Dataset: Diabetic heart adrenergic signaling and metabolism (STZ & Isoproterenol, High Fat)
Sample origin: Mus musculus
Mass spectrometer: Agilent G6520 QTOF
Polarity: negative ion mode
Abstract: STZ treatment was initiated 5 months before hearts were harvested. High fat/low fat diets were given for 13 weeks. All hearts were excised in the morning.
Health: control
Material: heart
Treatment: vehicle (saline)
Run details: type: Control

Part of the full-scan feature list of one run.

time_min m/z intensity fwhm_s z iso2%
22.00 358.021 8.0e3 7 1 9
22.00 330.562 6.8e3 8 2 -
22.00 320.039 5.0e3 8 - -
22.17 665.045 4.7e3 10 1 14
22.28 205.025 6.5e3 9 - -
22.38 191.010 7.7e4 11 1 2
22.38 197.030 3.2e4 11 - -
22.38 111.002 1.7e4 11 1 -
22.38 294.981 1.6e4 11 1 7
22.38 378.976 9.4e3 12 1 13
22.40 372.956 2.4e4 12 1 12
22.40 116.019 7.7e3 11 - -
22.40 301.001 6.7e3 11 1 8
22.42 371.960 6.2e3 12 - -
22.43 619.997 5.3e3 10 1 -
22.45 742.043 7.5e3 9 1 7
24.04 426.006 5.6e4 12 1 3
24.06 447.987 7.3e3 11 1 -
24.22 338.975 7.6e3 10 1 -
24.70 462.050 4.9e4 12 1 -
24.70 230.520 1.9e4 12 2 -
24.70 308.495 8.9e3 12 2 -
24.72 484.031 6.7e3 11 1 -
24.74 292.879 5.9e3 245 - -
25.00 154.939 1.1e4 323 - -
25.57 336.884 6.0e3 250 - -
25.98 172.949 1.6e4 329 - -
26.18 258.910 7.2e3 329 - -
26.28 426.006 1.2e4 11 1 3
26.56 286.899 8.1e3 182 - -
26.61 232.914 2.4e4 279 - -
26.61 208.924 5.4e3 152 - -
26.84 325.019 8.9e3 13 1 42
26.84 289.044 6.8e3 14 1 15
26.86 211.069 3.2e4 11 1 6
26.86 93.029 2.2e4 11 1 -
26.86 59.010 9.8e3 11 - -
26.86 271.089 9.4e3 11 1 10
26.89 591.273 4.6e3 8 - -
26.98 637.306 6.9e3 10 1 -
27.01 248.962 5.2e3 37 - -
27.04 285.086 1.3e4 12 1 12
27.08 593.282 5.4e3 13 1 -
27.11 643.296 1.2e4 11 1 14
27.17 619.297 3.9e4 12 1 13
27.17 265.136 1.1e4 8 1 -
27.24 521.089 5.6e3 22 1 15
27.27 465.111 1.1e4 17 1 22
27.29 421.210 1.3e4 9 1 9
27.29 519.091 1.1e4 27 - -
27.31 279.220 1.8e4 19 1 -
27.32 293.166 4.9e3 9 1 -
27.36 325.171 5.6e3 8 1 -
27.41 255.221 2.2e4 12 1 2
27.42 441.116 8.2e4 15 1 44
27.42 405.140 6.0e4 15 1 12
27.42 281.236 1.2e4 26 1 -
27.51 621.312 3.3e4 15 1 12
27.56 923.475 6.8e3 33 1 -
27.69 283.252 1.1e4 14 1 -
27.79 515.134 6.8e3 18 1 54
27.85 885.522 1.8e5 70 1 17
27.85 911.535 4.6e3 61 - -
27.89 713.162 5.1e3 21 1 59
28.15 836.508 1.7e4 98 - -
28.15 775.521 6.1e3 107 - -
28.20 834.501 1.0e5 99 - -
28.27 835.505 5.3e4 98 - -
28.37 635.187 4.3e4 28 1 55
28.38 599.211 2.1e4 21 1 21
28.78 695.151 4.8e3 42 1 62
29.13 862.524 2.5e4 129 - -
29.20 861.521 4.8e4 130 - -
29.20 863.527 8.4e3 122 - -
29.60 864.544 7.0e3 200 - -
29.78 793.280 7.6e3 36 1 -
29.78 829.256 5.3e3 54 1 67
30.01 762.481 8.3e4 125 1 -
30.26 788.496 5.7e4 110 - -
30.31 811.503 6.9e3 64 - -
30.32 789.500 3.0e4 110 1 -
30.36 810.500 1.3e4 71 - -
30.46 887.535 2.6e4 70 1 -
30.54 405.140 7.2e3 281 - -
30.56 894.559 2.9e4 188 - -
30.56 892.577 1.5e4 167 1 -
30.57 868.536 1.5e4 174 - -
30.62 895.560 1.5e4 185 - -
30.69 896.563 5.5e3 189 - -
30.71 869.540 8.5e3 178 - -
31.24 786.502 7.2e3 73 - -
31.63 794.526 1.2e4 149 - -
31.73 795.528 5.9e3 142 - -
31.80 738.482 7.8e3 81 1 -
32.12 746.487 9.9e4 86 1 -
32.13 765.500 6.7e3 89 - -
32.23 818.559 6.7e3 185 - -
32.28 764.497 1.3e4 93 - -
32.48 772.502 5.0e4 68 1 -
32.56 774.509 8.4e3 75 - -
32.61 715.485 4.6e3 48 - -
32.75 714.482 8.8e3 53 - -
32.81 740.497 8.4e3 53 - -
32.85 776.498 1.3e4 49 1 23
32.86 871.558 8.1e3 159 - -
33.03 870.553 1.5e4 194 - -
33.13 722.486 1.0e4 60 1 -
33.36 748.497 1.6e4 162 1 -
33.67 846.557 1.8e4 86 - -
33.71 820.541 1.3e4 214 - -
33.74 844.560 1.3e4 121 1 -
33.79 821.544 6.4e3 207 - -
33.87 847.562 9.4e3 77 1 -
33.94 822.536 5.8e3 82 1 -
